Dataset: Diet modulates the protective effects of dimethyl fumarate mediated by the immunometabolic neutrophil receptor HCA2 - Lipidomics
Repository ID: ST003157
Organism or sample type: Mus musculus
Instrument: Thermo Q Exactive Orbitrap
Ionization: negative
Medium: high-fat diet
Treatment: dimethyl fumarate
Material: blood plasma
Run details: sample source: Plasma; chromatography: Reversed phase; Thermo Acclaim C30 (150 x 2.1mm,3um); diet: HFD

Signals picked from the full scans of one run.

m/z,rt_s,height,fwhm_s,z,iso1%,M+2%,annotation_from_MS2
802.640,543,6.1e6,14,1,44,13,
2367.686,543,5.8e6,13,1,133,-,
2341.671,543,3.2e6,17,1,160,-,
802.624,543,2.5e6,14,-,-,-,
802.683,543,1.0e6,14,-,-,-,
279.233,543,8.8e5,14,-,-,-,
802.561,546,8.8e8,17,1,48,14,
742.539,546,1.3e8,24,1,46,11,
1560.121,546,1.3e8,14,1,97,48,
2317.672,546,2.4e7,14,1,144,107,
816.576,546,8.0e6,21,1,50,14,PC 34:2; C42H80NO8P [M+CH3COO]-
870.548,546,7.5e6,17,1,46,14,
846.586,546,4.5e6,14,1,52,15,
1628.106,546,4.1e6,14,1,105,60,
743.488,546,1.7e6,14,1,59,-,C40H72O10P-
1574.136,546,1.6e6,14,-,-,-,
2385.658,546,1.4e6,14,1,172,-,
257.637,546,1.4e6,14,-,-,-,
805.524,546,1.3e6,21,-,-,-,
749.581,546,1.0e6,17,1,44,-,SM 34:0;O2; C39H81N2O6P [M+HCOO]-
257.525,546,9.9e5,14,-,-,-,
257.748,546,9.5e5,14,-,-,-,
798.530,549,4.2e6,24,1,51,-,
830.535,549,2.6e6,11,-,-,-,
738.509,553,4.4e7,11,1,43,11,PE 36:4; C41H74NO8P [M-H]-
1586.135,553,2.6e7,17,1,98,50,
822.529,553,1.5e7,14,1,53,15,
767.559,553,6.3e6,11,-,-,-,
2370.703,553,4.5e6,34,1,71,31,
909.550,553,4.0e6,14,1,63,-,PI 40:6; C49H83O13P [M-H]-
842.590,553,2.5e6,24,1,38,-,
1496.069,553,1.2e6,11,1,87,48,
806.533,553,1.1e6,34,1,42,-,
834.565,553,9.1e5,17,1,59,-,
828.577,556,2.2e8,20,1,50,14,C44H82NO8P [M+HCOO]-
768.556,556,2.6e7,17,1,47,12,C43H80NO8P [M-H]-
1612.146,556,1.3e7,27,1,89,48,
878.592,556,1.1e7,17,-,-,-,PC 40:6; C48H84NO8P [M+HCOO]-
1654.124,556,2.7e6,17,1,87,46,
2395.714,556,1.6e6,17,1,108,82,
872.602,556,1.2e6,17,1,51,-,
806.495,556,8.6e5,14,-,-,-,
896.564,560,5.5e6,17,1,54,16,
1680.140,560,2.2e6,13,1,86,48,
1522.084,560,1.7e6,16,1,85,49,
764.524,563,3.0e7,13,1,48,-,
780.520,563,4.2e6,17,1,48,12,
864.576,563,2.1e6,13,-,-,-,
1548.100,563,1.9e6,13,1,91,44,
832.511,563,1.9e6,13,1,48,-,
848.545,563,1.7e6,16,1,49,-,
835.534,563,1.4e6,16,1,54,15,PI 34:1; C43H81O13P [M-H]-
964.550,563,1.2e6,13,1,55,-,
761.583,563,9.9e5,10,1,44,-,
841.580,566,2.9e6,17,-,-,-,
1550.208,570,2.7e6,10,1,93,43,
865.589,570,2.2e6,17,-,-,-,
1581.180,570,2.0e6,17,1,83,-,
1673.163,570,1.4e6,14,1,86,64,
852.577,573,2.2e8,18,1,53,21,PC 38:5; C46H82NO8P [M+HCOO]-
797.605,573,1.1e8,17,1,46,12,
792.556,573,2.0e7,18,1,48,18,C45H80NO8P [M-H]-
737.584,573,1.5e7,17,1,44,11,
1638.155,573,1.0e7,18,1,93,42,
1660.153,573,7.6e6,14,1,105,68,
1605.180,573,7.5e6,14,1,98,62,
714.508,573,7.5e6,14,1,47,11,PE 34:2; C39H74NO8P [M-H]-
796.599,573,6.3e6,14,-,-,-,
920.564,573,4.1e6,25,1,49,-,C48H84NNaO12P-
1636.150,573,3.5e6,18,1,100,-,
866.593,573,2.6e6,37,1,49,-,
2445.719,573,2.2e6,14,1,102,-,
836.582,573,2.0e6,28,1,54,-,
1643.110,573,1.4e6,18,1,89,43,
811.619,573,1.0e6,14,1,43,-,
1728.141,573,9.9e5,18,1,90,82,
896.602,573,9.5e5,14,1,57,-,
1706.146,573,8.6e5,25,1,80,38,
885.551,577,5.1e8,15,1,52,16,
1693.126,577,2.0e7,15,1,104,61,
1772.104,577,1.7e7,15,1,109,64,
953.538,577,7.8e6,18,1,53,16,
1669.126,577,6.2e6,15,1,87,49,
790.563,577,2.4e6,22,1,55,-,
2579.664,577,2.3e6,11,1,133,-,
1794.086,577,2.0e6,15,1,94,65,
2500.690,577,1.9e6,15,1,163,-,
1761.112,577,1.5e6,18,1,117,72,
2476.689,577,1.1e6,15,1,148,-,
2524.698,577,1.1e6,15,1,124,-,
740.524,581,1.0e7,18,1,45,-,PE 36:3; C41H76NO8P [M-H]-
1719.142,581,3.5e6,15,1,99,58,
1687.172,581,1.5e6,15,1,67,46,
862.597,581,1.4e6,18,1,62,-,C49H85NO9P-
878.593,584,4.1e7,15,1,55,17,PC 40:6; C48H84NO8P [M+HCOO]-
810.567,584,1.2e7,15,1,50,-,
746.514,584,6.0e6,15,1,55,-,
818.573,584,3.0e6,15,1,48,13,
750.545,584,1.5e6,18,1,48,-,
946.579,588,1.7e6,18,1,53,-,C50H86NNaO12P-
772.530,588,1.7e6,14,1,49,-,
861.551,591,3.4e7,16,1,51,15,
851.630,591,2.3e7,16,1,54,15,
840.578,591,2.1e7,16,1,49,15,PC 37:4; C45H82NO8P [M+HCOO]-
791.608,591,3.4e6,16,1,49,13,
780.556,591,2.1e6,13,1,47,-,
908.564,591,1.4e6,16,1,45,18,C47H84NNaO12P-
929.539,595,2.2e6,12,1,53,17,
919.618,595,2.1e6,16,1,56,19,
810.531,595,9.7e5,12,1,53,-,
709.553,598,6.9e6,15,1,40,10,
764.525,600,1.5e7,12,1,47,14,PE 38:5; C43H76NO8P [M-H]-
904.609,600,2.9e6,15,1,57,-,PC 42:7; C50H86NO8P [M+HCOO]-
832.513,600,1.8e6,12,1,48,13,C44H76NNaO10P-
848.546,600,9.2e5,15,1,55,-,
786.567,604,4.8e6,16,1,49,-,C43H81NO9P-
816.577,607,2.5e7,17,1,50,14,PC 35:2; C43H82NO8P [M+HCOO]-
812.583,607,2.4e7,17,1,49,14,
790.540,607,5.2e6,17,1,47,-,PE 40:6; C45H78NO8P [M-H]-
752.561,607,3.1e6,14,1,46,11,
756.556,607,3.1e6,17,1,43,12,C42H80NO8P [M-H]-
884.564,607,1.6e6,17,-,-,-,C45H84NNaO12P-
880.569,607,1.5e6,14,1,52,17,
854.593,610,3.7e7,18,1,54,15,PC 38:4; C46H84NO8P [M+HCOO]-
838.598,610,2.4e7,18,1,53,14,
722.514,610,1.5e7,18,1,45,12,C41H73NO7P-
922.580,610,3.1e6,18,1,56,17,
794.572,610,3.0e6,18,1,47,14,C45H82NO8P [M-H]-
778.578,610,2.3e6,10,-,-,-,
906.584,610,1.8e6,14,1,56,-,C48H86NNaO11P-
843.593,610,1.5e6,27,-,-,-,
790.502,610,1.3e6,18,-,-,-,C42H74NNaO9P-
806.535,610,9.2e5,17,1,55,-,
1622.173,610,8.7e5,18,1,92,50,
473.400,614,2.5e7,15,1,35,-,C31H53O3-
519.406,614,2.2e6,15,-,-,-,
990.568,614,1.3e6,18,1,54,18,
748.530,618,3.5e6,18,1,46,-,C43H76NO7P [M-H]-
1688.184,618,1.1e6,18,1,101,-,
878.593,621,9.7e7,18,1,54,21,PC 40:6; C48H84NO8P [M+HCOO]-
946.580,621,6.2e6,14,1,58,23,
819.574,621,3.6e6,14,1,34,-,
1714.193,621,2.1e6,14,1,49,25,
1014.567,621,1.9e6,14,1,60,26,
802.620,621,1.3e6,14,1,46,-,
892.609,621,9.9e5,18,1,59,18,
778.562,624,5.8e7,17,1,46,13,
775.598,624,1.2e7,14,1,48,12,SM 36:1;O2; C41H83N2O6P [M+HCOO]-
718.540,624,9.8e6,17,1,40,10,
887.566,624,8.6e6,14,1,52,16,
788.582,624,6.1e6,18,1,45,12,
911.566,624,4.4e6,14,1,59,17,PI 40:5; C49H85O13P [M-H]-
715.576,624,3.1e6,14,1,48,-,
1612.150,624,2.9e6,14,1,103,-,
846.549,624,2.5e6,14,1,45,-,
582.511,624,2.1e6,14,1,41,-,
864.613,624,1.3e6,17,1,59,-,
773.535,624,1.3e6,14,1,58,26,
1680.139,624,1.1e6,10,1,109,-,
877.646,624,1.1e6,14,-,-,-,
824.545,628,9.8e6,18,1,51,-,
1638.166,628,2.9e6,18,1,93,-,
1452.857,628,1.8e6,14,1,86,32,
836.582,628,1.6e6,14,1,57,-,
1606.123,628,1.3e6,11,1,98,-,
815.600,628,1.3e6,14,-,-,-,
1706.156,628,9.5e5,14,1,108,-,
1538.136,632,4.4e6,15,1,95,48,
698.514,632,2.2e6,14,1,40,-,C39H74NO7P [M-H]-
2297.704,632,9.6e5,11,1,140,-,
804.577,635,4.0e8,17,1,48,14,
744.556,635,5.7e7,17,1,45,11,
1564.152,635,4.0e7,14,1,97,46,
872.564,635,1.0e7,17,1,47,14,
2323.720,635,6.9e6,14,1,145,101,
1632.138,635,5.7e6,17,1,100,49,
818.593,635,3.9e6,13,1,50,-,
866.591,635,2.7e6,14,1,52,-,
2391.706,635,2.3e6,14,1,131,108,
1426.842,635,2.1e6,14,1,74,39,
848.602,635,1.9e6,17,1,53,-,C45H87NO11P-
1700.126,635,1.5e6,14,1,102,47,
794.545,635,1.1e6,11,-,-,-,
724.530,635,1.1e6,17,1,43,-,C41H76NO7P [M-H]-
766.540,639,1.6e6,17,1,56,-,
2349.734,639,1.4e6,13,1,134,-,
940.551,639,1.3e6,21,1,47,18,
1590.167,642,7.5e6,13,1,93,50,
898.579,642,2.0e6,13,-,-,-,
899.568,642,1.7e6,13,1,54,-,PI 39:4; C48H85O13P [M-H]-
1658.156,642,1.5e6,17,1,105,70,
2373.736,642,1.2e6,9,1,142,-,
2376.747,642,1.1e6,9,-,-,-,
830.593,645,6.6e7,17,1,50,14,PC 36:2; C44H84NO8P [M+HCOO]-
1614.167,645,1.7e7,13,1,103,57,
880.607,645,1.0e7,20,1,57,20,PC 40:5; C48H86NO8P [M+HCOO]-
770.571,645,6.3e6,17,1,52,-,
1478.872,645,4.2e6,13,1,89,39,
2423.751,645,3.0e6,14,1,159,-,
827.628,645,1.7e6,13,1,52,-,SM 40:3;O2; C45H87N2O6P [M+HCOO]-
1682.156,645,1.6e6,17,1,110,63,
2399.751,645,1.2e6,13,1,101,-,
2492.744,645,9.2e5,17,-,-,-,
854.593,649,6.6e8,17,1,52,16,PC 38:4; C46H84NO8P [M+HCOO]-
1664.185,649,8.1e7,17,1,106,57,
794.571,649,6.3e7,17,1,51,14,
868.607,649,6.5e6,17,1,58,18,PC 38:4; C46H84NO8P [M+CH3COO]-
790.541,649,2.8e6,14,1,45,28,PE 40:6; C45H78NO8P [M-H]-
898.618,649,2.8e6,20,1,61,16,
800.546,649,2.4e6,17,1,58,-,
2449.764,649,2.4e6,14,1,139,107,
838.597,649,2.3e6,20,1,56,23,
1690.199,649,2.1e6,14,1,84,-,
844.565,649,2.0e6,20,1,48,38,
801.612,649,9.6e5,17,1,45,-,SM 38:2;O2; C43H85N2O6P [M+HCOO]-
795.517,649,9.2e5,14,1,37,-,
2473.764,652,1.2e7,17,1,162,-,
854.508,652,4.0e6,17,1,54,13,
1678.201,652,1.0e6,14,1,91,66,
922.580,656,1.2e7,20,1,55,16,
1732.170,656,5.9e6,20,1,101,59,
2541.749,656,2.0e6,17,1,135,-,
864.612,656,1.9e6,17,1,43,-,
1800.157,656,1.5e6,13,1,107,57,
833.555,656,8.9e5,16,-,-,-,
748.530,659,3.5e6,15,1,50,-,C43H76NO7P [M-H]-
913.581,659,2.2e6,12,-,-,-,PI 40:4; C49H87O13P [M-H]-
990.567,659,2.1e6,13,1,53,-,
1452.857,659,1.7e6,13,1,94,-,
887.565,662,4.2e6,14,1,52,16,PI 38:3; C47H85O13P [M-H]-
853.645,662,3.2e6,14,-,-,-,
1708.172,662,2.7e6,12,1,96,70,
2493.753,662,9.0e5,12,1,135,-,
1640.183,665,1.4e7,11,1,101,67,
2426.768,665,4.4e6,13,1,93,65,
716.524,665,1.5e6,16,1,50,-,PE 34:1; C39H76NO8P [M-H]-
1590.168,665,1.1e6,20,1,113,-,
830.593,668,7.4e8,16,1,50,14,PC 36:2; C44H84NO8P [M+HCOO]-
1616.183,668,9.8e7,16,1,99,53,
770.571,668,8.3e7,16,1,48,13,
844.607,668,7.9e6,16,1,49,12,PC 36:2; C44H84NO8P [M+CH3COO]-
2469.751,668,2.2e6,23,1,169,-,
820.563,668,1.9e6,20,1,45,42,
771.518,668,1.1e6,16,1,53,23,
774.545,668,9.0e5,13,1,45,-,
266.981,668,8.8e5,13,-,-,-,
2401.766,670,1.6e7,13,1,151,-,
1684.171,670,7.0e6,23,1,96,50,
830.511,670,4.7e6,16,1,43,11,
874.617,670,3.5e6,16,1,51,20,
1630.198,670,1.1e6,16,1,120,76,
898.580,676,1.2e7,32,1,55,16,C46H86NNaO12P-
850.562,676,8.6e5,13,1,60,-,
766.540,678,3.6e7,16,1,48,13,
1552.132,678,4.3e6,13,1,100,54,
2337.713,678,9.7e5,9,1,143,-,
834.527,682,2.3e6,16,1,46,12,
1752.158,682,2.0e6,19,1,101,51,
834.566,682,1.3e6,16,1,59,-,
1620.115,682,1.2e6,9,1,98,56,
966.568,685,3.6e6,21,1,49,17,
863.565,685,1.9e6,16,1,61,16,PI 36:1; C45H85O13P [M-H]-
1466.873,685,1.3e6,13,1,78,38,
1820.145,685,9.0e5,18,1,113,59,
808.552,688,4.1e6,15,1,49,13,
1034.556,688,1.9e6,19,1,52,17,
1102.543,688,1.1e6,15,1,51,18,
471.385,691,1.4e6,12,1,34,-,
840.614,694,4.5e6,17,1,51,13,
879.662,694,1.3e6,17,-,-,-,
1498.901,694,9.6e5,16,1,79,40,
762.567,694,8.8e5,17,1,43,-,
866.630,697,3.4e6,17,1,50,-,
810.528,697,1.4e6,17,1,49,-,
1440.858,697,1.3e6,17,1,81,37,
742.541,700,1.3e7,17,1,45,12,
948.596,700,9.1e6,20,1,58,19,
1716.216,700,5.2e6,14,1,107,64,
1016.584,700,2.7e6,23,1,59,20,
1784.202,700,2.3e6,14,1,113,60,
906.624,700,1.9e6,14,1,59,-,PC 42:6; C50H88NO8P [M+HCOO]-
750.545,700,1.8e6,14,1,49,-,
1666.201,700,1.6e6,14,1,92,83,
894.623,700,1.2e6,20,1,57,21,
1852.189,700,1.1e6,17,1,121,65,
788.582,700,1.1e6,17,1,50,-,
1578.146,700,8.6e5,14,1,125,-,
880.609,704,1.2e8,17,1,55,17,
820.588,704,8.4e6,17,1,52,14,
818.593,704,4.8e6,20,1,49,-,
1692.216,704,3.9e6,14,1,99,49,
796.587,704,3.8e6,20,1,45,13,C45H84NO8P [M-H]-
1760.202,704,1.7e6,17,1,101,56,
864.614,704,1.2e6,17,1,58,-,
856.609,708,4.5e7,20,1,52,15,PC 38:3; C46H86NO8P [M+HCOO]-
774.546,708,9.6e6,17,1,49,16,
924.596,708,3.3e6,32,1,55,18,C48H88NNaO12P-
1084.571,708,1.2e6,29,1,59,21,
842.534,711,9.3e5,13,1,53,-,
784.552,711,8.8e5,16,1,56,-,
838.599,714,2.5e6,19,1,52,-,
810.567,714,1.8e6,15,1,49,15,
764.583,717,3.2e6,18,1,45,11,
790.599,720,1.0e7,19,1,49,13,
730.578,720,1.4e6,19,1,46,11,
992.584,720,1.3e6,30,1,55,-,
868.610,723,5.2e6,16,1,52,17,PC 39:4; C47H86NO8P [M+HCOO]-
792.558,730,3.7e6,13,1,50,15,
844.552,733,1.1e6,14,1,54,15,
776.563,736,5.5e6,14,1,50,15,
844.610,743,8.0e6,19,1,50,15,PC 37:2; C45H86NO8P [M+HCOO]-
840.615,743,6.5e6,19,1,53,15,C46H86NO7P [M+HCOO]-
1480.893,746,3.0e7,13,1,85,40,
750.547,746,1.8e7,17,1,47,13,
882.626,746,1.7e7,19,1,55,17,
1548.879,746,3.1e6,16,1,92,42,
818.535,746,2.9e6,17,1,48,15,
950.614,746,2.1e6,22,1,55,18,
1481.393,746,1.1e6,13,1,55,-,
822.604,746,1.1e6,16,1,45,13,
886.522,746,9.2e5,17,1,49,14,
912.597,746,9.2e5,19,1,50,-,C47H88NNaO12P-
1616.866,746,9.0e5,19,1,100,46,
1018.602,750,1.0e6,22,1,55,18,
829.647,758,3.9e6,17,1,50,14,SM 40:2;O2; C45H89N2O6P [M+HCOO]-
1454.877,760,3.2e7,14,1,82,38,
1522.864,760,3.6e6,14,1,90,40,
1590.850,760,1.2e6,11,1,91,41,
1455.379,760,1.1e6,11,1,56,-,
806.594,764,1.6e7,15,1,49,13,
803.631,764,3.6e6,19,1,49,13,SM 38:1;O2; C43H87N2O6P [M+HCOO]-
746.572,764,2.0e6,15,1,43,12,
874.581,764,1.7e6,15,1,55,16,
942.570,764,9.0e5,17,1,51,17,
816.615,767,2.6e6,19,1,50,15,C44H86NO7P [M+HCOO]-
752.561,770,8.8e6,17,1,44,11,
726.546,770,3.8e6,13,1,43,12,C41H78NO7P [M-H]-
820.550,770,9.4e5,17,1,45,-,
794.572,770,8.9e5,17,1,50,17,PE 40:4; C45H82NO8P [M-H]-
832.609,773,1.1e8,19,1,51,14,
772.587,773,1.1e7,19,1,47,13,C43H84NO8P [M-H]-
900.596,773,9.1e6,22,1,50,15,
1620.214,773,4.3e6,16,1,102,56,
1688.203,773,2.2e6,16,1,108,54,
846.623,773,9.4e5,23,1,63,22,C44H86NO8P [M+CH3COO]-
855.660,777,3.5e7,16,1,54,16,SM 42:3;O2; C47H91N2O6P [M+HCOO]-
795.639,777,4.1e6,16,1,50,14,
1643.269,777,2.7e6,13,1,106,53,
1711.256,777,1.7e6,16,1,96,47,
1756.189,777,1.4e6,19,1,105,55,
971.663,777,1.3e6,13,1,58,20,
1779.242,777,9.2e5,16,1,106,59,
923.649,781,4.2e6,19,1,56,18,C49H93N2NaO10P-
968.584,781,3.3e6,28,1,53,18,
991.636,781,1.7e6,22,1,55,19,
1036.571,783,1.8e6,31,1,54,18,
1104.558,783,1.1e6,28,1,54,20,
1059.623,783,9.4e5,19,1,58,18,
572.433,783,8.7e5,12,1,39,-,
908.641,786,8.8e5,20,1,58,15,
1480.891,792,1.6e6,17,1,82,61,
858.626,795,6.1e6,19,1,53,15,PC 38:2; C46H88NO8P [M+HCOO]-
728.563,795,3.7e6,14,1,46,11,
882.626,795,2.7e6,19,1,54,20,
926.614,795,1.0e6,19,1,55,17,C48H90NNaO12P-
829.648,797,7.3e6,16,1,52,15,SM 40:2;O2; C45H89N2O6P [M+HCOO]-
776.563,797,3.2e6,14,1,50,15,C45H80NO7P [M-H]-
897.635,797,1.5e6,16,1,52,13,
800.629,797,1.2e6,11,1,54,14,
769.625,797,1.1e6,16,1,49,15,
744.559,803,9.5e5,14,1,44,-,
852.662,809,3.1e6,12,1,55,16,C49H90NO10-
806.656,809,1.3e6,12,1,55,15,C48H89NO8 [M-H]-
778.580,823,2.1e6,14,1,53,14,C45H81NO7P-
836.585,828,1.3e6,14,1,52,-,
843.665,830,3.9e6,15,1,53,14,
826.646,830,9.7e5,14,1,55,17,
1468.895,832,1.1e7,15,1,83,39,
1536.882,832,1.8e6,15,1,83,39,
842.677,835,1.3e6,12,-,-,-,
817.649,848,1.5e6,18,1,47,14,
802.580,852,2.1e6,12,1,54,19,C47H82NO7P [M-H]-
838.601,856,1.5e6,13,1,51,17,
529.464,866,1.5e7,10,1,38,8,
780.594,866,3.6e6,12,1,50,14,
843.663,872,3.3e6,18,1,52,15,SM 41:2;O2; C46H91N2O6P [M+HCOO]-
846.671,872,1.2e6,12,1,46,-,
804.594,875,3.7e6,17,1,50,15,C47H84NO7P [M-H]-
846.564,883,1.2e6,13,1,52,-,
778.576,886,8.3e6,13,1,51,-,C45H82NO7P [M-H]-
1061.638,886,2.9e6,22,1,63,20,
1129.625,886,1.6e6,22,1,59,20,
857.676,888,1.3e8,14,1,54,16,C48H94N2O8P-
925.663,888,1.6e7,18,1,54,16,C49H95N2NaO10P-
797.653,888,1.5e7,14,1,51,13,
993.651,888,6.0e6,19,1,57,17,
1670.351,888,5.1e6,14,1,101,56,
868.644,888,2.8e6,16,1,56,21,
1738.338,888,2.6e6,14,1,111,63,
1806.324,888,1.8e6,14,1,115,63,
